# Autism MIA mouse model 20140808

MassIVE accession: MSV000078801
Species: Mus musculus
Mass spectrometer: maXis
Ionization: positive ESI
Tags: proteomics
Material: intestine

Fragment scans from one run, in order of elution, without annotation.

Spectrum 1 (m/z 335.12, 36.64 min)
MAIN PEAKS:
165.45	240.28	248.24	281.73	332.33	332.35	333.26	335.12	335.31
OTHER PEAKS:
235.14

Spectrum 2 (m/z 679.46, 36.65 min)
MAIN PEAKS:
115.40	177.14	243.21	312.51	517.80	538.35	676.48	677.48	679.33	679.47

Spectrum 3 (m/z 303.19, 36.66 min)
MAIN PEAKS:
106.77	183.52	206.60	212.24	247.12	303.20
OTHER PEAKS:
118.93	154.43	204.43	301.15

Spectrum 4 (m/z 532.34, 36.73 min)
MAIN PEAKS:
164.12	264.26	391.32	392.32	486.77	529.55	529.98	532.35	532.48
OTHER PEAKS:
131.08

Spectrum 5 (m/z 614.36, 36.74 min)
MAIN PEAKS:
125.18	135.01	176.09	283.28	341.30	546.35	560.35	581.32	610.91	614.35

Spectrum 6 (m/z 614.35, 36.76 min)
MAIN PEAKS:
307.31	341.30	526.28	526.36	546.35	547.32	560.34	614.37	614.41	614.58

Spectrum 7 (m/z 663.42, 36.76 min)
MAIN PEAKS:
184.07	312.40	332.22	385.23	423.30	505.38	527.30	588.22	663.42	663.50

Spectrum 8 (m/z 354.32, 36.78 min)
MAIN PEAKS:
184.07	264.27	331.30
OTHER PEAKS:
95.37	101.04	125.00	154.48	265.27	350.29	354.41

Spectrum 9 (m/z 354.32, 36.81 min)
MAIN PEAKS:
184.07	256.27	264.27	265.28	331.30	354.32
OTHER PEAKS:
147.08	184.11	184.15	185.09

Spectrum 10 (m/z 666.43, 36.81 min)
MAIN PEAKS:
146.98	184.07	664.43
OTHER PEAKS:
48.22	72.09	139.12	342.31	546.33	663.42	666.44

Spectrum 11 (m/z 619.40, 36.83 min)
MAIN PEAKS:
184.07	243.19	308.28	312.02	320.30	324.75	375.54	617.35	617.43	619.40

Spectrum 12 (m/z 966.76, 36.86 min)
MAIN PEAKS:
341.31	413.26	413.30	540.23	576.50	576.59	578.51
OTHER PEAKS:
482.31	694.39	742.62

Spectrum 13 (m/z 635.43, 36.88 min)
MAIN PEAKS:
144.67	184.08	206.02	341.30	461.26	546.36	546.39	600.31	633.42	635.44

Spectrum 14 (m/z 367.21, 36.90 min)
MAIN PEAKS:
100.03	184.08	367.16	367.21
OTHER PEAKS:
175.11	199.14	225.10	264.27	302.87	365.14

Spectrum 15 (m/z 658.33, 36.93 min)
MAIN PEAKS:
109.10	184.07	185.99	200.14	370.26	465.24	481.37	526.28	529.35	658.32

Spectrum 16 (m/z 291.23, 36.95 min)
MAIN PEAKS:
78.04	85.54	142.19	226.95	240.13	288.28	291.23
OTHER PEAKS:
126.02	289.13

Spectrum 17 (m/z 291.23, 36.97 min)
MAIN PEAKS:
196.18	229.15	233.22	245.91	274.12	289.30	291.06	291.23
OTHER PEAKS:
179.17	244.40

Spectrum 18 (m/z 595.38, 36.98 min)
MAIN PEAKS:
93.20	133.49	154.14	184.07	464.29	509.29	562.34	592.40	592.50	595.38

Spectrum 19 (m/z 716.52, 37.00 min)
MAIN PEAKS:
155.47	184.07	185.07	243.17	279.19	485.40	534.37	543.51	577.51	716.52

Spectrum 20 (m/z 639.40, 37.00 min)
MAIN PEAKS:
184.07	198.07	341.31	443.24	461.27	514.26	600.32	636.35	636.87	639.41

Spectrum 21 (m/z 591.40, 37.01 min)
MAIN PEAKS:
264.27	526.26	554.88	567.93	589.39	591.40
OTHER PEAKS:
224.00	283.02	301.20	339.28

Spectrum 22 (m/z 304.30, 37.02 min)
MAIN PEAKS:
304.30
OTHER PEAKS:
91.05	122.69	135.11	140.39	223.12	229.10	263.96	264.01	278.65

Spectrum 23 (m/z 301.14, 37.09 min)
MAIN PEAKS:
301.14
OTHER PEAKS:
73.72	98.21	189.17	203.79	212.24	245.08	299.28	300.87	301.21

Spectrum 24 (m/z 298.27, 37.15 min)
MAIN PEAKS:
120.59	121.10	172.59	196.32	245.09	255.16	257.08	278.28	281.24	283.19

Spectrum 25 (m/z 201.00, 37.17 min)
MAIN PEAKS:
148.98	149.00	173.11	178.99	188.99	201.00
OTHER PEAKS:
80.89	135.00	145.09	147.07

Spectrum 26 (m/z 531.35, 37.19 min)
MAIN PEAKS:
529.37	529.40	531.35	531.43
OTHER PEAKS:
173.02	210.12	250.14	365.01	463.36	479.04

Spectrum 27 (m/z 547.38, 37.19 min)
MAIN PEAKS:
131.16	273.12	545.39	547.31	547.38
OTHER PEAKS:
201.08	323.19	403.25	516.29	527.48

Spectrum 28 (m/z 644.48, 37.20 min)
MAIN PEAKS:
146.98	149.11	576.50	577.50	641.61	642.62
OTHER PEAKS:
578.51	640.59	641.39	644.39

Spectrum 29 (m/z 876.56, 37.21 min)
MAIN PEAKS:
235.93	625.53	627.53	749.52	808.49	808.58	874.53	874.57	876.56	876.57

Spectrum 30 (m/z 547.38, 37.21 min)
MAIN PEAKS:
413.30	545.35	547.30	547.39
OTHER PEAKS:
167.10	271.15	423.75	487.28	529.39	544.86

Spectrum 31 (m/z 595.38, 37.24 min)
MAIN PEAKS:
595.38
OTHER PEAKS:
88.64	301.15	592.23	592.35	592.39	592.48	593.36	595.31	595.50

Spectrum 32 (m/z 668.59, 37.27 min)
MAIN PEAKS:
89.52	137.01	146.98	279.16	392.20	413.29	467.80	485.33	665.47	668.59

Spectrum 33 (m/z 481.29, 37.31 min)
MAIN PEAKS:
182.11	184.08	310.31	341.31	478.32	479.33	481.29
OTHER PEAKS:
216.09	341.10	342.30

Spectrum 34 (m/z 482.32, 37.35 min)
MAIN PEAKS:
227.22	277.04	280.62	310.31	341.31	402.57	464.30	482.29	482.32	482.39

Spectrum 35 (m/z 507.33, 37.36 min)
MAIN PEAKS:
462.26	504.31	504.33	507.33
OTHER PEAKS:
120.97	142.06	264.27	364.76	375.87	507.21

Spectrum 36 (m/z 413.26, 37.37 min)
MAIN PEAKS:
413.27
OTHER PEAKS:
196.02	200.30	215.19	223.17	228.77	274.52	301.14	301.15	345.07

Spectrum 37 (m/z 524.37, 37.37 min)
MAIN PEAKS:
184.07	524.37
OTHER PEAKS:
47.59	104.10	125.00	167.98	341.30	342.31	421.26	465.24

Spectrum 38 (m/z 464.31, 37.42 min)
MAIN PEAKS:
82.11	171.05	238.02	260.90	261.11	293.33	415.41	434.98	462.28	464.32

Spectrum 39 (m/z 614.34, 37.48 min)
MAIN PEAKS:
487.28	546.35	547.36
OTHER PEAKS:
104.11	155.80	341.30	378.25	410.68	488.29	611.37

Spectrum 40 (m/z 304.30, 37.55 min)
MAIN PEAKS:
304.30
OTHER PEAKS:
133.61	158.49	212.22	212.24	227.02	227.49	267.08	302.21	304.24

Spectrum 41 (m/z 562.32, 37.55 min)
MAIN PEAKS:
105.11	171.14	240.60	284.27	361.20	506.24	559.39	560.59	562.33	562.40

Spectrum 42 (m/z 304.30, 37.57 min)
MAIN PEAKS:
121.05	151.00	158.89	161.09	190.24	201.02	289.59	291.68	293.28	304.30

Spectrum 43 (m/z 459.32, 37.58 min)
MAIN PEAKS:
459.33
OTHER PEAKS:
157.10	195.17	255.06	315.15	398.78	411.61	445.25	457.32	459.39

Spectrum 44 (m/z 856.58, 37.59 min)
MAIN PEAKS:
117.79	184.07	465.79	546.35	547.35	562.33	673.50	674.52	853.60	856.58

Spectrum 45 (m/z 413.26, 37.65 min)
MAIN PEAKS:
410.29	413.26
OTHER PEAKS:
106.71	205.02	370.34	375.90	377.31	379.20	397.30	399.25

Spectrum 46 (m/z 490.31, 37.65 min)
MAIN PEAKS:
203.10	213.15	253.12	305.13	339.24	487.31	487.33	487.37	488.33	490.30

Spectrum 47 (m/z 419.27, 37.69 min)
MAIN PEAKS:
104.43	127.14	209.05	221.05	250.09	277.15	415.31	416.30	417.31	419.27

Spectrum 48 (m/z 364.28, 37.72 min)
MAIN PEAKS:
158.96	184.07	234.99	305.17	364.28
OTHER PEAKS:
145.42	145.80	253.07	325.81	361.22

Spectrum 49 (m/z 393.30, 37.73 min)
MAIN PEAKS:
184.08	306.76	309.28	371.27	390.31	391.19	391.29	393.20	393.30	393.35

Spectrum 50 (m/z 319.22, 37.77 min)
MAIN PEAKS:
319.22
OTHER PEAKS:
151.00	168.00	219.12	237.74	268.61	302.85	317.17	317.27	319.13

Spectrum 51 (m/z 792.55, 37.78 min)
MAIN PEAKS:
146.98	184.07	649.52	650.52	790.54	790.55	792.55	792.59
OTHER PEAKS:
135.11	651.55

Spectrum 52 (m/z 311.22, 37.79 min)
MAIN PEAKS:
309.20	311.22
OTHER PEAKS:
78.56	179.10	284.17	287.07	295.20	298.15	309.08	309.13

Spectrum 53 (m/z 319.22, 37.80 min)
MAIN PEAKS:
74.16	120.05	145.07	192.73	209.95	276.13	317.20	317.33	319.22
OTHER PEAKS:
223.11

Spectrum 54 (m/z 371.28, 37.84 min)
MAIN PEAKS:
369.25	371.28
OTHER PEAKS:
119.10	226.57	253.13	309.28	328.16	368.43	369.37	371.09

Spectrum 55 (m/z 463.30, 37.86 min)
MAIN PEAKS:
463.30
OTHER PEAKS:
48.91	111.04	156.08	186.08	265.13	319.52	358.90	461.21	461.32

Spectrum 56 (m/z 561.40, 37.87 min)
MAIN PEAKS:
149.10	173.08	216.07	262.25	280.27	515.42	558.39	559.37	561.10	561.39

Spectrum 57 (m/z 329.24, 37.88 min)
MAIN PEAKS:
121.03	121.09	161.94	205.23	285.29	302.68	327.25	329.24
OTHER PEAKS:
301.16	313.20

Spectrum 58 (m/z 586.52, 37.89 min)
MAIN PEAKS:
301.12	586.52
OTHER PEAKS:
151.07	227.16	302.12	455.27	546.52	582.92	583.41	584.45

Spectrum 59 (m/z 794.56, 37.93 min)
MAIN PEAKS:
146.98	184.08	649.51	650.53	753.48	790.53	791.54	792.57	794.51	794.56

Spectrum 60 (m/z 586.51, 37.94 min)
MAIN PEAKS:
112.07	265.21	289.23	300.15	360.29	422.31	540.84	582.44	586.44	586.51

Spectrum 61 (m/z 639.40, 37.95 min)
MAIN PEAKS:
639.40
OTHER PEAKS:
184.07	185.08	311.29	312.31	518.85	546.39	575.38	636.38	639.60

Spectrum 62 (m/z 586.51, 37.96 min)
MAIN PEAKS:
348.18	584.45	586.51
OTHER PEAKS:
193.55	219.59	243.15	279.18	404.28	568.84	583.92

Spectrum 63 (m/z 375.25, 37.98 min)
MAIN PEAKS:
283.27	375.25
OTHER PEAKS:
46.88	66.73	103.75	211.13	214.10	251.79	303.74	373.15

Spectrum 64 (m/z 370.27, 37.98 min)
MAIN PEAKS:
370.27
OTHER PEAKS:
70.41	125.00	157.53	173.72	179.93	186.13	252.48	276.27	326.93

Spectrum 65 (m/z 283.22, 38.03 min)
MAIN PEAKS:
283.22
OTHER PEAKS:
62.51	157.13	237.13	238.16	243.22	244.58	265.20	266.17	283.31

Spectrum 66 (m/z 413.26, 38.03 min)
MAIN PEAKS:
413.27
OTHER PEAKS:
227.16	241.17	255.66	343.21	354.30	371.18	373.29	375.20	413.31

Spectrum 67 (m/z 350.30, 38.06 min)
MAIN PEAKS:
110.34	112.31	124.14	184.08	194.13	211.23	350.31
OTHER PEAKS:
59.20	264.27	350.19

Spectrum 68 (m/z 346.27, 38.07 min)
MAIN PEAKS:
346.27
OTHER PEAKS:
119.08	177.17	214.19	225.85	262.15	272.35	281.10	281.46	288.25

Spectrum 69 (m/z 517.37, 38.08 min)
MAIN PEAKS:
515.35	517.37
OTHER PEAKS:
193.49	202.10	283.21	307.15	341.29	381.30	463.27	475.28

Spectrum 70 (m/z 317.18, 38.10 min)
MAIN PEAKS:
315.22	317.18	317.23	317.32
OTHER PEAKS:
76.05	106.54	161.37	276.23	315.15	315.32

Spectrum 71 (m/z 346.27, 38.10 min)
MAIN PEAKS:
346.27
OTHER PEAKS:
54.05	117.52	264.28	269.22	285.20	297.05	344.25	346.19	346.33

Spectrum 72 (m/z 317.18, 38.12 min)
MAIN PEAKS:
196.73	241.73	317.18
OTHER PEAKS:
65.95	101.34	102.06	196.25	315.19	315.24	317.13

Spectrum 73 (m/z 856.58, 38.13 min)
MAIN PEAKS:
146.98	184.07	673.51	797.50	801.72	853.57	856.57
OTHER PEAKS:
47.43	542.49	652.53

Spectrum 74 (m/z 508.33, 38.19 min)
MAIN PEAKS:
228.23	263.13	338.34	342.30	367.33	368.32	490.34	506.28	508.34
OTHER PEAKS:
155.07

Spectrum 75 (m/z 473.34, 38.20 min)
MAIN PEAKS:
471.32	473.29	473.34
OTHER PEAKS:
183.00	225.22	242.12	446.38	471.10	471.26	471.49

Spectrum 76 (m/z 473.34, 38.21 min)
MAIN PEAKS:
471.32	473.35
OTHER PEAKS:
122.01	140.11	260.15	306.01	322.23	416.09	423.12	473.21

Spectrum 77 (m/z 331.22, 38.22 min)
MAIN PEAKS:
177.50	230.91	329.25	331.23
OTHER PEAKS:
233.09	240.28	280.95	284.24	331.11	331.14

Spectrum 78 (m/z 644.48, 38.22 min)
MAIN PEAKS:
153.60	505.27	576.49	576.59	577.51	578.51	606.89	641.38	642.59	644.33

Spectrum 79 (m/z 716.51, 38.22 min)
MAIN PEAKS:
97.10	184.07	263.24	287.51	383.25	575.50	576.50	577.50	692.73	716.51

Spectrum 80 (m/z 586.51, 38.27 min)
MAIN PEAKS:
293.17	344.21	360.07	439.08	527.30	584.36	584.90	586.35	586.51	586.63

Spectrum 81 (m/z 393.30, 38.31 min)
MAIN PEAKS:
149.02	393.21	393.30
OTHER PEAKS:
62.46	95.78	134.10	187.77	264.26	390.71	391.19

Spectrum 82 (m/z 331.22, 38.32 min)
MAIN PEAKS:
46.03	109.92	151.04	197.97	236.31	262.00	329.18	329.24	331.23	331.28

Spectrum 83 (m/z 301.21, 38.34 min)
MAIN PEAKS:
134.37	135.00	203.18	212.23	221.16	233.19	273.14	299.15	299.24	301.18

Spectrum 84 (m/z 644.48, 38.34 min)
MAIN PEAKS:
264.27	504.30	573.36	576.50	644.50
OTHER PEAKS:
216.97	252.27	262.25	624.67	628.60

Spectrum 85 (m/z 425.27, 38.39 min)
MAIN PEAKS:
133.05	188.10	422.23	423.21	423.31	423.35	425.27
OTHER PEAKS:
327.24	360.32	409.30

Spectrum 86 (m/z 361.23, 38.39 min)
MAIN PEAKS:
212.12	226.95	301.22	302.22	358.36	359.30	361.23	361.28	361.39
OTHER PEAKS:
237.19

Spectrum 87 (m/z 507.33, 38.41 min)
MAIN PEAKS:
367.32	507.33
OTHER PEAKS:
55.92	246.16	252.26	341.30	447.27	449.31	504.31	505.32

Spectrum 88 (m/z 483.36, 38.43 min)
MAIN PEAKS:
185.08	198.06	202.03	215.43	311.31	341.31	441.59	481.30	483.17	483.37

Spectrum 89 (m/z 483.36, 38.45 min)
MAIN PEAKS:
54.15	123.11	149.06	341.31	365.04	435.34	481.29	481.33	483.28	483.37

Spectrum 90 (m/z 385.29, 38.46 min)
MAIN PEAKS:
92.06	124.12	124.96	141.07	167.09	205.20	261.71	367.20	382.41	385.30

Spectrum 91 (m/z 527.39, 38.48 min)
MAIN PEAKS:
527.39
OTHER PEAKS:
166.10	193.09	465.26	524.37	525.27	525.39	525.47	525.84	527.28

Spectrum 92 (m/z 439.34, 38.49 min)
MAIN PEAKS:
412.13	437.24	437.33	439.27	439.34
OTHER PEAKS:
136.12	235.20	253.12	265.95	422.38

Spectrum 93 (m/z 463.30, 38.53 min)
MAIN PEAKS:
463.30
OTHER PEAKS:
111.04	128.04	141.05	171.03	217.92	398.28	403.25	446.30	460.29

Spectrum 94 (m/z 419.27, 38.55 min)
MAIN PEAKS:
419.28
OTHER PEAKS:
131.05	215.22	259.06	309.21	334.16	416.25	417.28	419.23	419.35

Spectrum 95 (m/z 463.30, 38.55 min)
MAIN PEAKS:
240.93	334.48	337.17	359.70	460.31	460.76	461.29	461.34	463.23	463.31

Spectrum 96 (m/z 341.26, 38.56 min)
MAIN PEAKS:
341.14	341.27
OTHER PEAKS:
73.36	125.00	256.26	315.23	339.26	339.36	341.32	341.35

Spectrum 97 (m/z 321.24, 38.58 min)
MAIN PEAKS:
179.07	205.01	245.14	274.97	285.21	289.18	319.16	319.23	321.17	321.24

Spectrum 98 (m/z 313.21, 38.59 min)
MAIN PEAKS:
147.08	168.14	197.05	257.16	293.27	311.20	311.23	313.21
OTHER PEAKS:
107.30	311.24

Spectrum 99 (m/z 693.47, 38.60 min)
MAIN PEAKS:
311.30	693.47
OTHER PEAKS:
321.14	322.97	411.25	477.36	548.48	630.44	689.51	693.58

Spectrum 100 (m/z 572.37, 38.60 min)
MAIN PEAKS:
171.15	270.25	272.20	367.32	469.21	546.37	569.31	570.84	572.36	572.40
